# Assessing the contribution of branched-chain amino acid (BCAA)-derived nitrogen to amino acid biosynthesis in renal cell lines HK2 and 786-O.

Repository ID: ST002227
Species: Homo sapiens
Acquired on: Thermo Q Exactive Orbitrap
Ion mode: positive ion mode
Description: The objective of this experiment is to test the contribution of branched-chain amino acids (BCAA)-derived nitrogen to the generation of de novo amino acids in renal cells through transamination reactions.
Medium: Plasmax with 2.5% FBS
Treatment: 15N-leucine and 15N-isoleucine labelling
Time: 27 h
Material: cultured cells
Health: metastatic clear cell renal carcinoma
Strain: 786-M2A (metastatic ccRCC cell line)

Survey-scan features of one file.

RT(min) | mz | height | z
11.09 | 412.112 | 1.2e5 | -
11.09 | 145.979 | 9.0e4 | -
11.12 | 199.990 | 1.5e5 | -
11.12 | 239.982 | 1.2e5 | -
11.12 | 158.173 | 1.2e5 | -
11.12 | 363.186 | 1.1e5 | -
11.14 | 88.075 | 8.2e5 | -
11.14 | 365.104 | 7.0e5 | -
11.14 | 214.006 | 1.3e5 | -
11.14 | 496.419 | 1.1e5 | -
11.14 | 129.102 | 9.2e4 | -
11.16 | 139.050 | 1.4e5 | -
11.16 | 577.194 | 1.0e5 | -
11.18 | 345.104 | 1.3e5 | -
11.18 | 173.092 | 1.0e5 | -
11.18 | 253.998 | 9.5e4 | -
11.18 | 218.149 | 8.7e4 | -
11.20 | 445.163 | 1.2e6 | -
11.20 | 98.984 | 8.3e5 | -
11.20 | 184.086 | 2.6e5 | -
11.20 | 184.057 | 1.7e5 | -
11.20 | 350.325 | 1.4e5 | -
11.20 | 380.336 | 1.4e5 | -
11.20 | 212.080 | 1.4e5 | -
11.22 | 156.042 | 7.7e5 | -
11.22 | 184.097 | 5.3e5 | -
11.22 | 184.101 | 2.9e5 | -
11.22 | 313.175 | 2.3e5 | -
11.22 | 405.198 | 2.0e5 | -
11.22 | 139.050 | 1.3e5 | -
11.22 | 109.065 | 1.3e5 | -
11.22 | 366.108 | 1.2e5 | -
11.22 | 155.117 | 1.2e5 | -
11.22 | 184.042 | 1.2e5 | -
11.22 | 432.067 | 1.2e5 | -
11.22 | 364.341 | 1.1e5 | -
11.22 | 137.071 | 9.1e4 | -
11.22 | 367.138 | 8.8e4 | -
11.24 | 184.046 | 6.1e5 | -
11.24 | 576.191 | 4.5e5 | -
11.24 | 184.062 | 4.1e5 | -
11.24 | 184.092 | 1.8e5 | -
11.24 | 143.039 | 9.4e4 | -
11.24 | 187.998 | 9.4e4 | -
11.26 | 141.113 | 1.2e6 | -
11.26 | 88.075 | 7.4e5 | -
11.26 | 417.142 | 5.6e5 | 1
11.26 | 232.040 | 2.5e5 | -
11.26 | 264.047 | 2.2e5 | -
11.26 | 127.086 | 1.7e5 | -
11.26 | 145.097 | 1.7e5 | -
11.26 | 336.139 | 1.7e5 | -
11.26 | 257.149 | 1.4e5 | -
11.26 | 256.058 | 1.2e5 | -
11.26 | 568.183 | 1.2e5 | -
11.26 | 212.178 | 9.9e4 | -
11.26 | 261.241 | 9.8e4 | -
11.26 | 389.110 | 9.7e4 | -
11.26 | 172.152 | 9.1e4 | -
11.28 | 110.071 | 5.9e5 | -
11.28 | 284.032 | 3.7e5 | -
11.28 | 125.000 | 3.6e5 | -
11.28 | 395.160 | 3.1e5 | -
11.28 | 446.166 | 2.1e5 | -
11.28 | 222.028 | 2.1e5 | -
11.28 | 128.143 | 1.2e5 | -
11.28 | 447.159 | 1.1e5 | -
11.28 | 166.026 | 9.9e4 | -
11.28 | 203.955 | 9.1e4 | -
11.30 | 98.984 | 9.5e5 | -
11.30 | 231.097 | 6.3e5 | -
11.30 | 185.070 | 5.3e5 | -
11.30 | 335.156 | 1.7e5 | -
11.30 | 358.121 | 1.5e5 | -
11.30 | 212.032 | 1.4e5 | -
11.30 | 276.166 | 1.3e5 | -
11.30 | 264.054 | 1.2e5 | -
11.30 | 271.103 | 1.1e5 | -
11.30 | 150.026 | 1.1e5 | -
11.30 | 234.038 | 9.4e4 | -
11.30 | 166.064 | 9.3e4 | -
11.30 | 232.094 | 9.1e4 | -
11.30 | 202.068 | 8.9e4 | -
11.33 | 184.003 | 2.5e5 | -
11.33 | 228.037 | 2.2e5 | -
11.33 | 263.049 | 1.8e5 | -
11.33 | 340.027 | 1.8e5 | -
11.33 | 311.199 | 1.1e5 | -
11.33 | 114.055 | 1.1e5 | -
11.35 | 128.953 | 8.3e5 | -
11.35 | 141.138 | 1.6e5 | -
11.35 | 100.115 | 1.5e5 | -
11.35 | 284.171 | 1.0e5 | -
11.37 | 184.079 | 7.0e5 | -
11.37 | 184.143 | 2.1e5 | -
11.37 | 263.054 | 2.0e5 | -
11.37 | 268.029 | 1.3e5 | -
11.37 | 205.081 | 1.2e5 | -
11.37 | 142.116 | 1.1e5 | -
11.37 | 334.001 | 1.1e5 | -
11.39 | 184.006 | 2.6e5 | -
11.39 | 204.123 | 1.8e5 | -
11.39 | 155.046 | 1.7e5 | -
11.39 | 139.050 | 1.6e5 | -
11.39 | 300.201 | 1.4e5 | -
11.39 | 168.123 | 1.1e5 | -
11.39 | 173.021 | 1.0e5 | -
11.39 | 138.066 | 9.6e4 | -
11.39 | 117.102 | 9.1e4 | -
11.39 | 127.111 | 8.6e4 | -
11.41 | 81.044 | 1.8e5 | -
11.41 | 184.104 | 1.5e5 | -
11.41 | 306.180 | 1.4e5 | -
11.41 | 228.268 | 1.4e5 | -
11.41 | 129.102 | 1.2e5 | -
11.41 | 255.064 | 1.1e5 | -
11.43 | 195.122 | 3.4e5 | -
11.43 | 100.115 | 1.7e5 | -
11.43 | 537.164 | 1.7e5 | -
11.43 | 322.153 | 1.3e5 | -
11.43 | 101.109 | 1.3e5 | -
11.43 | 129.077 | 1.2e5 | -
11.43 | 100.101 | 1.2e5 | -
11.43 | 370.169 | 1.0e5 | -
11.45 | 338.265 | 1.1e5 | -
11.45 | 276.106 | 1.1e5 | -
11.45 | 172.169 | 1.0e5 | -
11.45 | 184.039 | 8.8e4 | -
11.45 | 184.107 | 8.6e4 | -
11.45 | 252.966 | 8.5e4 | -
11.47 | 190.992 | 2.8e5 | -
11.47 | 112.070 | 9.2e4 | -
11.49 | 280.091 | 9.7e5 | -
11.49 | 118.086 | 4.3e5 | -
11.49 | 117.067 | 3.1e5 | -
11.49 | 234.064 | 2.2e5 | -
11.49 | 413.265 | 1.4e5 | -
11.49 | 212.067 | 1.2e5 | -
11.49 | 165.113 | 1.2e5 | -
11.49 | 234.113 | 1.1e5 | -
11.49 | 154.058 | 8.9e4 | -
11.51 | 310.234 | 3.4e5 | -
11.51 | 260.052 | 1.7e5 | -
11.51 | 212.974 | 1.6e5 | -
11.51 | 245.060 | 1.5e5 | -
11.51 | 237.195 | 1.5e5 | -
11.51 | 378.070 | 1.2e5 | -
11.51 | 212.108 | 1.2e5 | -
11.51 | 84.063 | 1.1e5 | -
11.51 | 276.118 | 9.6e4 | -
11.51 | 540.445 | 9.6e4 | -
11.51 | 177.112 | 9.3e4 | -
11.51 | 145.133 | 8.6e4 | -
11.51 | 320.078 | 8.5e4 | -
11.53 | 98.984 | 8.8e5 | -
11.53 | 250.092 | 2.6e5 | -
11.53 | 301.070 | 1.6e5 | -
11.53 | 383.115 | 1.3e5 | -
11.53 | 214.968 | 1.2e5 | -
11.55 | 275.103 | 8.0e5 | -
11.55 | 193.094 | 7.6e5 | -
11.55 | 431.071 | 5.8e5 | -
11.55 | 105.042 | 9.1e4 | -
11.55 | 144.101 | 8.5e4 | -
11.58 | 112.050 | 3.2e5 | -
11.58 | 178.058 | 1.8e5 | -
11.58 | 308.063 | 1.7e5 | -
11.58 | 224.136 | 1.2e5 | -
11.60 | 298.096 | 2.6e5 | -
11.60 | 526.430 | 1.7e5 | -
11.60 | 170.128 | 1.3e5 | -
11.60 | 333.188 | 8.9e4 | -
11.62 | 348.069 | 4.5e5 | -
11.62 | 652.050 | 3.8e5 | 1
11.62 | 405.008 | 3.5e5 | -
11.62 | 236.080 | 2.0e5 | -
11.62 | 348.989 | 1.7e5 | -
11.62 | 212.081 | 1.6e5 | -
11.62 | 364.120 | 1.4e5 | -
11.62 | 260.043 | 1.3e5 | -
11.62 | 420.161 | 1.1e5 | -
11.62 | 260.196 | 8.9e4 | -
11.64 | 625.113 | 1.1e6 | 1
11.64 | 138.055 | 6.9e5 | -
11.64 | 144.065 | 2.9e5 | -
11.64 | 199.084 | 1.6e5 | -
11.64 | 168.065 | 1.3e5 | -
11.64 | 512.414 | 1.1e5 | -
11.64 | 336.309 | 1.0e5 | -
11.64 | 126.055 | 1.0e5 | -
11.64 | 247.226 | 9.4e4 | -
11.64 | 176.091 | 9.2e4 | -
11.64 | 144.138 | 8.5e4 | -
11.66 | 630.068 | 8.1e5 | 1
11.66 | 422.034 | 5.9e5 | -
11.66 | 218.061 | 1.1e5 | -
11.66 | 423.032 | 9.1e4 | -
11.68 | 674.032 | 2.4e5 | 1
11.68 | 646.033 | 1.1e5 | -
11.68 | 82.052 | 1.0e5 | -
